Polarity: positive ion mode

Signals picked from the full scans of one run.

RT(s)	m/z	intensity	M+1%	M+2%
488	201.011	6.1e0	-	-
488	160.968	6.1e0	-	-
488	137.985	4.1e0	-	-
489	100.509	1.9e1	-	-
489	154.979	1.9e1	-	-
490	153.988	6.1e0	-	-
490	102.128	3.0e0	-	-
490	111.986	2.6e1	-	-
490	149.023	7.7e0	-	-
491	194.943	2.0e0	-	-
491	103.952	2.0e0	-	-
493	111.520	1.4e1	-	-
493	153.005	5.1e0	-	-
494	159.968	1.6e1	-	-
494	127.967	6.1e0	-	-
494	101.009	4.1e0	-	-
494	158.008	2.1e1	-	-
494	113.018	1.0e1	-	-
494	275.894	6.1e0	-	-
494	109.529	3.0e0	-	-
495	100.020	8.1e0	-	-
495	101.511	7.1e0	-	-
496	228.200	3.4e1	-	-
496	171.998	2.2e1	-	-
496	453.780	5.1e0	-	-
496	275.207	5.1e0	-	-
497	102.127	3.0e0	-	-
497	143.035	6.1e0	-	-
497	246.936	3.0e0	-	-
497	182.194	3.0e0	-	-
498	241.888	2.0e1	-	-
498	360.852	2.0e0	-	-
499	154.990	2.2e1	-	-
499	111.983	2.0e1	-	-
499	112.961	1.9e1	-	-
499	169.979	2.5e1	-	-
499	165.993	1.0e1	-	-
499	275.886	6.1e0	-	-
499	102.135	4.1e0	-	-
500	100.016	7.1e0	-	-
500	140.963	4.1e0	-	-
500	108.019	3.0e0	-	-
500	129.961	6.4e0	-	-
500	114.075	4.1e0	-	-
501	158.007	2.3e1	-	-
501	228.197	2.9e1	-	-
502	159.968	1.8e1	-	-
502	110.519	6.1e0	-	-
502	125.995	4.1e0	-	-
503	143.962	1.7e1	-	-
503	408.790	3.0e0	-	-
503	100.963	3.0e0	-	-
504	184.975	1.2e1	-	-
504	130.007	1.2e1	-	-
504	112.516	1.1e1	-	-
505	130.012	1.1e1	-	-
505	436.726	2.0e0	-	-
505	256.907	4.1e0	-	-
506	100.016	8.1e0	-	-
506	171.998	2.3e1	-	-
507	149.955	7.1e0	-	-
507	113.022	5.5e0	-	-
509	114.969	7.5e0	-	-
509	242.897	6.1e0	-	-
510	313.910	5.1e0	-	-
510	467.820	2.0e0	-	-
512	158.003	2.0e1	-	-
512	113.017	1.2e1	-	-
513	171.996	1.4e1	14	-
513	140.996	1.1e1	-	-
513	137.970	8.1e0	-	-
513	176.968	6.1e0	-	-
513	169.984	2.7e1	-	-
513	115.967	2.7e1	-	-
513	101.962	4.1e0	-	-
513	109.525	3.0e0	-	-
514	108.961	2.1e0	-	-
514	258.890	1.5e1	-	-
514	132.968	2.0e0	-	-
515	143.965	1.7e1	-	-
515	453.789	2.0e0	-	-
515	139.991	2.0e1	-	-
516	274.857	3.0e0	-	-
517	159.969	2.0e1	-	-
517	467.268	3.0e0	-	-
518	185.989	6.1e0	-	-
519	110.019	3.5e1	-	-
519	112.518	1.0e1	-	-
519	169.978	1.8e1	-	-
519	101.083	2.0e0	-	-
520	112.959	1.3e1	-	-
520	114.976	9.6e0	-	-
520	117.962	7.2e0	-	-
521	254.914	4.1e0	-	-
521	126.955	5.1e0	-	-
521	195.998	3.0e0	-	-
522	114.972	1.5e1	-	-
522	236.949	9.1e0	-	-
522	171.993	1.6e1	-	-
523	112.518	9.1e0	-	-
